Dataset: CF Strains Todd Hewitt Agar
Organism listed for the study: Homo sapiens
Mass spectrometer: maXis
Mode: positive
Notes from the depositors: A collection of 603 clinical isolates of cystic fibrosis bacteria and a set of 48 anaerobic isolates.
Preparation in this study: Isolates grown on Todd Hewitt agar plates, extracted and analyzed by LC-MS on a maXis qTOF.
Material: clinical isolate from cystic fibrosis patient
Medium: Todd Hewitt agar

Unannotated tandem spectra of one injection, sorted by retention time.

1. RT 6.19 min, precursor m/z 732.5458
Ion m/z,rel. int.
115.076,0.12
129.102,0.15
175.131,0.09
262.987,0.09
292.227,0.10
437.194,1.00
438.195,0.42
472.877,0.09
511.009,0.09
528.063,0.10
566.650,0.10
640.870,0.11
717.525,0.11
732.540,0.12

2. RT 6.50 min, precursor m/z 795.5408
Ion m/z,rel. int.
48.922,0.12
117.108,0.13
201.127,0.12
210.974,0.15
287.096,0.14
438.189,0.12
464.227,0.11
496.295,0.16
530.829,0.12
532.787,0.11
612.372,0.14
679.982,0.11
792.593,0.12
795.543,1.00

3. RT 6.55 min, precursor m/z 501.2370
Ion m/z,rel. int.
121.920,0.12
215.056,0.10
256.110,0.11
317.145,0.32
323.160,0.10
335.150,1.00
336.155,0.15
353.163,0.58
354.166,0.20
358.162,0.15
367.652,0.10
409.189,0.30
410.197,0.17
410.248,0.11

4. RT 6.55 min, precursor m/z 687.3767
Ion m/z,rel. int.
168.043,0.08
239.231,0.08
241.871,0.11
317.147,0.10
318.148,0.09
323.159,0.08
335.149,0.25
349.034,0.08
353.164,0.13
409.190,1.00
409.302,0.09
410.192,0.32
549.275,0.08
685.453,0.09

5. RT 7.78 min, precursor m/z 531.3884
Ion m/z,rel. int.
118.977,0.11
155.118,0.11
164.932,0.11
193.048,0.12
229.153,0.11
257.149,0.14
271.173,0.14
286.198,0.13
315.056,0.10
326.912,0.10
335.148,0.10
340.097,0.12
347.213,0.10
531.388,1.00

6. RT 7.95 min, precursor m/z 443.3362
Ion m/z,rel. int.
81.015,0.11
96.086,0.10
116.971,0.08
151.130,0.07
167.119,0.08
192.132,0.09
202.106,0.13
258.109,0.08
284.267,0.09
325.989,0.07
346.846,0.08
353.176,0.11
385.258,0.07
443.332,1.00

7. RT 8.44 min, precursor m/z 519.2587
Ion m/z,rel. int.
104.053,0.12
177.048,0.11
186.083,0.13
188.024,0.11
210.922,0.12
237.139,0.13
251.045,0.12
258.102,0.11
299.223,0.15
303.939,0.13
315.349,0.16
364.180,0.15
426.093,0.12
519.263,1.00

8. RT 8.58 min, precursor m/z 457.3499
Ion m/z,rel. int.
93.068,0.10
111.047,0.10
125.025,0.11
133.089,0.12
175.094,0.12
188.032,0.12
200.966,0.12
202.044,0.09
204.064,0.10
226.163,0.12
279.066,0.11
283.256,0.12
326.912,0.10
457.350,1.00

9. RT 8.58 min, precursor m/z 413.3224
Ion m/z,rel. int.
129.049,0.08
147.120,0.15
162.085,0.14
184.886,0.05
209.081,0.09
264.824,0.10
267.145,0.12
294.227,0.06
357.147,0.11
373.250,0.05
410.381,0.08
411.243,0.07
411.392,0.19
413.323,1.00

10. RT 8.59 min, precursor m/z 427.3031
Ion m/z,rel. int.
130.106,0.11
174.088,0.06
175.146,0.10
182.864,0.12
184.889,0.08
185.146,0.08
281.175,0.20
309.118,0.07
316.204,0.07
390.159,0.09
395.466,0.08
424.494,0.09
425.288,1.00
427.309,0.34

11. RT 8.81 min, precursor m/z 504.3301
Ion m/z,rel. int.
184.885,0.10
190.119,0.14
206.118,0.13
208.131,0.18
236.123,0.22
254.139,0.23
332.181,0.30
388.243,0.14
389.253,0.09
392.205,0.15
444.307,0.44
445.195,0.09
502.311,0.14
504.329,1.00

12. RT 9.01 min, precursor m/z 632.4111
Ion m/z,rel. int.
184.891,0.17
189.127,0.14
269.104,0.15
301.203,0.13
307.090,0.16
311.106,0.13
313.206,0.13
348.143,0.15
404.210,0.13
461.265,0.14
464.256,0.16
629.412,0.16
630.389,0.21
632.412,1.00

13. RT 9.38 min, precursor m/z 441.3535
Ion m/z,rel. int.
79.055,0.16
104.053,0.13
121.107,0.12
139.069,0.12
184.063,0.13
257.194,0.13
260.870,0.11
325.151,0.12
327.222,0.11
353.685,0.13
372.161,0.12
399.235,0.11
438.998,0.11
441.356,1.00

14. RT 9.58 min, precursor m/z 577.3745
Ion m/z,rel. int.
238.903,0.11
243.007,0.11
324.928,0.12
343.331,0.10
347.158,0.13
406.244,0.10
459.273,0.11
465.252,0.14
512.524,0.11
537.310,1.00
538.315,0.24
539.322,0.13
575.410,0.11
577.371,0.12

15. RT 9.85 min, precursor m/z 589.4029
Ion m/z,rel. int.
143.878,0.06
184.885,0.06
197.117,0.06
199.128,1.00
200.139,0.07
200.194,0.08
241.125,0.06
294.363,0.06
379.268,0.06
413.264,0.10
414.272,0.21
551.312,0.06
586.432,0.06
587.548,0.06

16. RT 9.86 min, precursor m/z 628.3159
Ion m/z,rel. int.
154.028,0.05
360.186,0.03
441.215,0.11
442.217,0.03
497.278,1.00
498.284,0.35
499.285,0.08
628.315,0.14

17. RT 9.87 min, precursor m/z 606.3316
Ion m/z,rel. int.
108.084,0.10
132.044,1.00
134.049,0.14
162.911,0.10
177.090,0.10
382.081,0.12
438.146,0.12
494.214,0.26
495.215,0.20
549.242,0.10
550.264,0.15
551.265,0.15
603.411,0.15
604.412,0.22

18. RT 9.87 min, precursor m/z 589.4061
Ion m/z,rel. int.
90.972,0.07
181.089,0.07
190.123,0.09
197.107,0.11
199.130,1.00
200.132,0.30
284.851,0.08
286.162,0.08
301.141,0.09
310.311,0.08
354.881,0.08
413.266,0.11
475.403,0.07
551.322,0.09

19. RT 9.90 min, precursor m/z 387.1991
Ion m/z,rel. int.
63.952,0.07
82.942,0.06
95.083,0.06
121.031,0.09
148.827,0.06
149.023,1.00
184.899,0.08
234.158,0.07
324.326,0.06
339.349,0.05
341.175,0.05
385.218,0.07
385.262,0.07
385.324,0.05

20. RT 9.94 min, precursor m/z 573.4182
Ion m/z,rel. int.
193.117,0.14
200.868,0.13
241.075,0.15
247.107,0.16
248.094,0.17
248.127,0.14
266.138,0.22
267.150,0.15
325.232,0.15
333.233,0.16
400.244,0.28
461.302,0.49
462.302,0.15
573.419,1.00

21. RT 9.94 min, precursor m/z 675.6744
Ion m/z,rel. int.
97.104,0.23
121.107,0.15
131.035,0.14
142.119,0.14
216.926,0.13
321.316,0.32
322.321,0.16
338.344,1.00
339.347,0.29
495.263,0.18
535.479,0.30
536.478,0.15
537.493,0.15
607.388,0.15

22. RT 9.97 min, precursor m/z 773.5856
Ion m/z,rel. int.
117.095,0.42
145.090,0.16
186.126,0.17
219.174,0.27
233.178,0.15
291.227,0.17
341.335,0.16
413.263,0.22
487.310,0.17
525.061,0.15
541.393,0.20
545.362,0.16
698.467,0.18
773.585,1.00

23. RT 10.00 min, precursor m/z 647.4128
Ion m/z,rel. int.
161.099,0.13
189.151,0.14
196.229,0.12
235.132,0.23
264.136,0.13
312.324,0.12
391.349,0.12
439.342,0.13
475.179,0.13
587.382,0.17
645.413,0.13
645.498,0.38
645.624,0.17
647.417,1.00

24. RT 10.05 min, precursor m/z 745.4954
Ion m/z,rel. int.
137.132,0.14
229.102,0.14
247.114,0.13
343.209,0.14
359.201,0.14
400.264,0.15
439.251,0.17
589.475,0.15
663.462,0.14
663.536,0.15
685.410,0.14
685.473,0.26
686.481,0.19
745.498,1.00

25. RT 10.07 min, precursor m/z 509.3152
Ion m/z,rel. int.
97.065,0.16
136.119,0.13
142.976,0.15
150.020,0.17
165.052,0.14
176.063,0.13
204.061,0.15
297.873,0.13
311.257,0.18
319.138,0.13
371.158,0.24
433.185,0.13
452.350,0.13
509.314,1.00

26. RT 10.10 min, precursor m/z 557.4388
Ion m/z,rel. int.
107.968,0.06
122.934,0.06
151.079,0.06
213.073,0.07
216.923,0.05
253.100,0.07
284.820,0.05
329.837,0.07
421.253,0.06
457.279,0.05
458.288,0.06
540.002,0.07
554.890,0.06
557.438,1.00

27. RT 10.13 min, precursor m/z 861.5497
Ion m/z,rel. int.
219.177,0.12
415.174,0.70
416.180,0.19
471.238,1.00
472.241,0.13
527.299,0.90
528.302,0.33
563.226,0.32
581.237,0.38
583.359,0.11
619.291,0.36
637.302,0.15
731.413,0.14
732.418,0.14

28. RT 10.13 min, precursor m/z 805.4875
Ion m/z,rel. int.
131.033,0.21
163.114,0.18
415.172,1.00
416.177,0.49
471.237,0.55
472.239,0.39
527.301,0.70
563.223,0.34
564.237,0.38
581.234,0.27
619.288,0.37
675.350,0.30
676.358,0.31
731.415,0.31

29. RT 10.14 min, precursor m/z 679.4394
Ion m/z,rel. int.
147.866,0.20
173.017,0.21
179.099,0.17
193.088,0.22
221.080,0.36
239.090,1.00
240.093,0.24
257.104,0.18
313.164,0.17
395.161,0.22
619.415,0.27
677.415,0.65
677.464,0.28
679.445,0.68

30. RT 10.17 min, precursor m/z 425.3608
Ion m/z,rel. int.
90.978,0.03
105.067,0.02
160.074,0.02
186.059,0.03
197.144,0.03
252.879,0.02
300.970,0.03
315.113,0.02
337.273,0.03
381.794,0.03
394.968,0.02
399.732,0.03
406.757,0.05
425.360,1.00

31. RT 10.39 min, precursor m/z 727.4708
Ion m/z,rel. int.
117.095,0.17
164.009,0.23
169.000,0.16
200.120,0.18
244.161,0.20
336.152,0.18
429.279,0.17
582.626,0.20
638.516,0.16
683.466,0.22
685.196,0.16
685.437,1.00
686.446,0.53
704.463,0.22

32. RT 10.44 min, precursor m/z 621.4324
Ion m/z,rel. int.
90.978,0.14
161.132,0.17
175.036,0.13
176.063,0.14
184.068,0.16
216.923,0.14
221.038,0.16
457.267,0.17
495.291,0.15
563.379,0.19
578.995,0.14
581.518,0.17
619.375,0.43
621.431,1.00

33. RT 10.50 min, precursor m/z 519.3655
Ion m/z,rel. int.
145.963,0.21
251.049,0.19
252.876,0.21
295.115,0.19
319.010,0.25
407.242,0.31
408.236,0.31
477.314,0.31
479.336,0.22
516.365,0.26
517.298,0.39
517.342,0.28
517.383,0.23
519.368,1.00

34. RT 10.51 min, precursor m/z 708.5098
Ion m/z,rel. int.
83.053,0.19
95.085,0.18
177.117,0.18
239.237,0.17
563.505,0.23
564.509,0.21
607.397,0.63
608.394,0.29
659.309,0.19
663.458,1.00
664.458,0.31
671.035,0.18
704.515,0.19
705.478,0.21

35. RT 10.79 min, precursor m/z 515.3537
Ion m/z,rel. int.
158.964,0.13
175.041,0.15
176.067,0.13
177.112,0.14
184.888,0.21
184.983,0.12
213.128,0.16
222.979,0.13
244.863,0.13
349.190,0.14
381.790,0.15
420.723,0.15
513.404,0.17
515.355,1.00

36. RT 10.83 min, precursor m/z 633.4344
Ion m/z,rel. int.
90.974,0.11
162.052,0.24
184.889,0.12
216.925,0.13
266.218,0.15
467.215,0.16
521.305,0.19
523.323,0.15
549.268,0.12
573.491,0.12
575.044,0.12
585.531,0.12
631.516,0.18
633.436,1.00

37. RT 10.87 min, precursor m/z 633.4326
Ion m/z,rel. int.
158.963,0.10
226.949,0.18
249.178,0.11
356.081,0.11
407.238,0.11
471.079,0.10
521.309,0.34
522.320,0.22
572.518,0.11
593.594,0.11
595.368,0.11
628.096,0.11
629.177,0.11
633.433,1.00

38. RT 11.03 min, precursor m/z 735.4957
Ion m/z,rel. int.
159.004,0.11
193.085,0.10
209.084,0.10
216.926,0.10
221.079,0.11
226.953,0.39
239.091,0.21
293.176,0.11
336.952,0.10
371.247,0.11
459.267,0.10
730.748,0.11
733.479,0.42
735.498,1.00

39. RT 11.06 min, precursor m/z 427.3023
Ion m/z,rel. int.
100.079,0.17
140.069,0.14
157.075,0.17
158.967,0.32
172.040,0.18
233.070,0.14
244.848,0.16
253.879,0.15
324.326,0.18
345.167,0.15
357.237,0.14
393.878,0.15
424.359,0.16
427.303,1.00

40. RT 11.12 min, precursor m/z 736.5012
Ion m/z,rel. int.
175.028,0.22
193.085,0.28
226.952,0.49
237.075,0.19
239.093,0.86
264.850,0.19
280.147,0.19
309.150,0.21
452.228,0.19
733.488,0.50
733.510,0.40
734.479,0.23
734.828,0.24
736.504,1.00

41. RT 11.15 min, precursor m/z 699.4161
Ion m/z,rel. int.
81.076,0.11
229.144,0.10
248.167,0.11
290.954,0.11
362.935,0.12
365.021,0.10
379.809,0.09
539.454,0.10
571.013,0.09
589.311,0.16
590.290,0.10
645.367,0.23
647.385,0.10
699.419,1.00

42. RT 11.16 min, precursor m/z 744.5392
Ion m/z,rel. int.
87.044,0.14
169.048,0.14
208.944,0.13
269.958,0.14
288.129,0.14
309.157,0.14
321.206,0.15
352.819,0.14
445.004,0.14
608.000,0.16
635.433,0.14
692.473,0.14
742.531,0.22
744.538,1.00

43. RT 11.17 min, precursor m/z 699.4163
Ion m/z,rel. int.
158.961,0.08
226.952,0.11
241.275,0.07
311.296,0.07
312.335,0.06
369.011,0.07
428.296,0.08
557.460,0.07
589.300,0.08
631.419,0.08
645.371,0.08
655.033,0.07
697.696,0.09
699.413,1.00

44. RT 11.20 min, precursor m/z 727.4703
Ion m/z,rel. int.
87.043,0.44
147.002,0.41
164.014,0.45
216.925,0.54
287.178,0.46
294.129,1.00
331.207,0.52
352.895,0.57
384.007,0.41
392.995,0.42
593.633,0.41
683.461,0.45
685.430,0.63
686.435,0.85

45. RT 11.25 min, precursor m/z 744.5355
Ion m/z,rel. int.
216.922,0.09
226.948,0.14
251.089,0.07
270.100,0.07
307.969,0.07
381.224,0.07
495.263,0.07
572.396,0.14
632.413,0.09
684.518,0.09
687.595,0.08
688.512,0.08
742.523,0.32
744.537,1.00

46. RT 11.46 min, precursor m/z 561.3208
Ion m/z,rel. int.
90.976,0.28
158.966,0.11
175.030,0.13
176.033,0.14
206.196,0.12
226.946,0.19
282.276,0.27
310.308,0.17
451.127,0.11
517.324,0.12
558.431,0.12
559.381,0.31
559.516,1.00
561.321,0.45

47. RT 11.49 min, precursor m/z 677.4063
Ion m/z,rel. int.
134.999,0.13
137.135,0.12
164.924,0.14
165.090,0.13
174.043,0.14
202.007,0.12
226.951,0.13
270.989,0.14
316.964,0.13
337.959,0.13
342.763,0.14
354.885,0.16
415.017,0.13
677.409,1.00

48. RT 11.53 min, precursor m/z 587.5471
Ion m/z,rel. int.
80.948,0.13
90.985,0.11
158.964,0.12
202.887,0.13
206.887,0.12
226.952,0.16
244.993,0.12
259.246,0.13
281.071,0.11
331.817,0.12
357.901,0.13
468.050,0.13
585.532,0.14
587.547,1.00

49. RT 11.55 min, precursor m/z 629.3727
Ion m/z,rel. int.
122.982,0.09
158.964,0.17
166.057,0.09
175.028,0.08
176.064,0.10
180.900,0.10
190.050,0.10
216.926,0.18
226.948,0.14
232.986,0.09
300.972,0.10
374.304,0.08
441.997,0.08
629.373,1.00

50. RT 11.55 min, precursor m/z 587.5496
Ion m/z,rel. int.
90.975,0.14
106.967,0.16
107.964,0.14
134.997,0.14
148.985,0.14
158.964,0.16
165.886,0.18
177.046,0.14
216.920,0.29
226.951,0.21
323.046,0.14
331.287,0.14
412.996,0.14
587.552,1.00

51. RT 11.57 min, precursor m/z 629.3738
Ion m/z,rel. int.
151.145,0.04
226.951,0.05
231.020,0.03
315.869,0.04
323.947,0.03
354.973,0.03
356.911,0.04
373.193,0.04
386.216,0.05
438.261,0.03
525.764,0.05
626.340,0.03
626.395,0.06
629.375,1.00

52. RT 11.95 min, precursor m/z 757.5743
Ion m/z,rel. int.
117.089,0.11
216.930,0.22
226.795,0.12
226.951,0.34
230.988,0.12
258.820,0.12
311.013,0.11
357.205,0.13
359.203,0.12
515.383,0.24
524.367,0.13
538.873,0.12
717.451,0.12
757.573,1.00

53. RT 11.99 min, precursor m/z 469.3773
Ion m/z,rel. int.
80.947,0.78
89.062,0.91
104.900,0.69
121.106,0.70
175.033,0.85
176.060,0.68
198.977,0.85
213.145,0.84
216.924,0.59
242.279,0.69
268.814,0.95
309.334,1.00
421.191,0.64
466.533,0.72

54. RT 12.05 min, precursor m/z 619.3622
Ion m/z,rel. int.
133.980,0.11
156.134,0.11
226.875,0.11
355.046,0.10
370.891,0.10
418.124,0.10
516.346,0.15
520.932,0.11
525.338,0.11
548.478,0.10
617.360,0.12
617.489,0.12
617.654,0.11
619.366,1.00

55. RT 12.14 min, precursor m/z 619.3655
Ion m/z,rel. int.
87.040,0.14
107.965,0.15
134.038,0.14
162.047,0.13
176.071,0.12
191.027,0.13
216.920,0.17
311.297,0.19
327.223,0.14
375.205,0.16
479.986,0.13
573.348,0.14
575.383,0.18
619.369,1.00

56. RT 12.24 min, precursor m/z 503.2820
Ion m/z,rel. int.
89.062,0.12
90.976,0.12
140.979,0.12
161.013,0.13
163.000,0.15
184.914,0.13
186.995,0.12
199.007,0.12
226.947,0.14
229.012,0.11
253.961,0.12
457.277,0.37
501.354,0.12
503.284,1.00

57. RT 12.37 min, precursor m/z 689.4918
Ion m/z,rel. int.
186.120,0.11
216.919,0.17
226.949,0.26
358.947,0.15
371.184,0.12
439.294,0.13
452.952,0.13
505.354,0.12
521.298,0.14
577.369,0.17
579.390,0.14
580.391,0.15
687.539,0.14
689.490,1.00

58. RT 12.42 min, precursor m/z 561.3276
Ion m/z,rel. int.
90.975,0.12
140.082,0.13
149.994,0.12
197.114,0.14
198.932,0.12
218.931,0.13
288.089,0.12
299.032,0.13
359.214,0.13
459.325,0.15
559.383,0.42
559.516,1.00
559.572,0.14
561.326,0.37

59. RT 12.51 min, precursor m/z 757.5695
Ion m/z,rel. int.
176.063,0.16
221.093,0.19
223.080,0.13
226.951,0.31
299.063,0.14
301.055,0.13
364.208,0.11
417.045,0.14
489.886,0.11
497.798,0.14
503.113,0.18
565.090,0.15
740.979,0.12
757.569,1.00

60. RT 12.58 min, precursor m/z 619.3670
Ion m/z,rel. int.
148.934,0.15
158.964,0.29
176.064,0.24
200.130,0.15
204.058,0.16
226.951,0.20
276.300,0.12
348.989,0.13
504.870,0.13
538.003,0.14
615.577,0.14
616.580,0.14
617.425,0.13
619.365,1.00

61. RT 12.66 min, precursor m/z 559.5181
Ion m/z,rel. int.
120.000,0.25
128.952,0.28
159.971,0.23
162.995,0.23
195.112,0.23
216.921,0.32
226.951,0.59
282.047,0.23
287.049,0.30
357.149,0.27
470.197,0.27
487.926,0.35
515.328,0.33
559.514,1.00

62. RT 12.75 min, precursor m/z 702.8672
Ion m/z,rel. int.
103.037,0.12
158.963,0.14
166.100,0.11
199.139,0.11
216.926,0.15
218.924,0.10
226.950,1.00
227.951,0.10
322.178,0.10
373.227,0.12
434.274,0.11
489.323,0.10
608.870,0.12
646.367,0.14

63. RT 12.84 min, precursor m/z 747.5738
Ion m/z,rel. int.
86.097,0.15
233.086,0.12
234.801,0.13
242.074,0.12
404.976,0.12
406.951,0.13
425.926,0.12
480.974,0.12
524.316,0.12
538.397,0.22
635.446,0.21
744.154,0.12
745.555,0.55
747.576,1.00

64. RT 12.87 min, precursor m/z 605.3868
Ion m/z,rel. int.
176.064,0.14
242.283,0.13
358.946,0.15
369.214,0.12
446.918,0.15
473.379,0.12
475.479,0.14
537.397,1.00
537.461,0.17
538.398,0.46
539.399,0.30
603.354,0.12
603.409,0.52
603.537,0.12

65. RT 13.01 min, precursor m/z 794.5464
Ion m/z,rel. int.
130.159,0.82
132.101,0.45
226.949,0.54
436.830,0.18
495.259,0.22
551.330,0.65
552.326,0.26
607.391,0.96
607.537,0.19
608.393,0.35
609.403,0.20
663.461,1.00
664.459,0.57
665.460,0.29

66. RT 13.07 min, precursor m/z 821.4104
Ion m/z,rel. int.
115.082,0.03
155.113,0.04
158.153,0.05
186.131,0.04
366.117,0.04
387.963,0.03
390.877,0.03
518.585,0.03
685.436,1.00
685.544,0.04
686.436,0.41
687.440,0.14
688.461,0.03
703.445,0.04

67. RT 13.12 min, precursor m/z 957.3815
Ion m/z,rel. int.
90.974,0.07
158.965,0.12
158.994,0.07
203.125,0.06
226.950,1.00
227.956,0.06
252.872,0.10
294.937,0.25
296.988,0.06
420.897,0.08
487.323,0.07
685.357,0.09
685.436,0.21
686.430,0.07

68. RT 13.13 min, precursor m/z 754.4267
Ion m/z,rel. int.
97.076,0.09
171.076,0.09
218.915,0.11
226.951,0.18
311.004,0.09
311.186,0.11
377.235,0.10
607.391,0.23
663.451,0.18
664.456,0.10
685.433,1.00
686.437,0.50
687.444,0.13
688.545,0.09

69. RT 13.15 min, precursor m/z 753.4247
Ion m/z,rel. int.
90.092,0.12
148.000,0.10
158.962,0.11
216.919,0.19
226.961,0.11
232.916,0.11
258.167,0.11
468.944,0.11
551.334,0.15
607.382,0.12
663.465,0.23
685.434,1.00
686.436,0.34
749.479,0.11

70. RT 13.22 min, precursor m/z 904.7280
Ion m/z,rel. int.
158.965,0.29
226.953,0.78
242.287,1.00
243.288,0.40
247.167,0.23
294.942,0.21
362.927,0.39
430.916,0.50
498.902,0.31
566.886,0.19
607.391,0.22
663.455,0.30
664.455,0.20
702.865,0.17

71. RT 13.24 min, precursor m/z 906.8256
Ion m/z,rel. int.
124.088,0.13
158.963,0.16
226.953,0.34
242.283,1.00
243.289,0.35
247.166,0.20
362.930,0.26
430.913,0.24
498.891,0.16
566.889,0.16
663.455,0.24
664.451,0.17
685.434,0.13
904.722,0.17

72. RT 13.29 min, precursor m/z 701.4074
Ion m/z,rel. int.
85.103,0.12
95.087,0.13
164.009,0.11
165.169,0.12
218.930,0.12
226.953,0.42
289.909,0.11
294.288,0.12
354.889,0.11
362.931,0.16
369.931,0.12
563.504,1.00
564.522,0.14
701.418,0.26
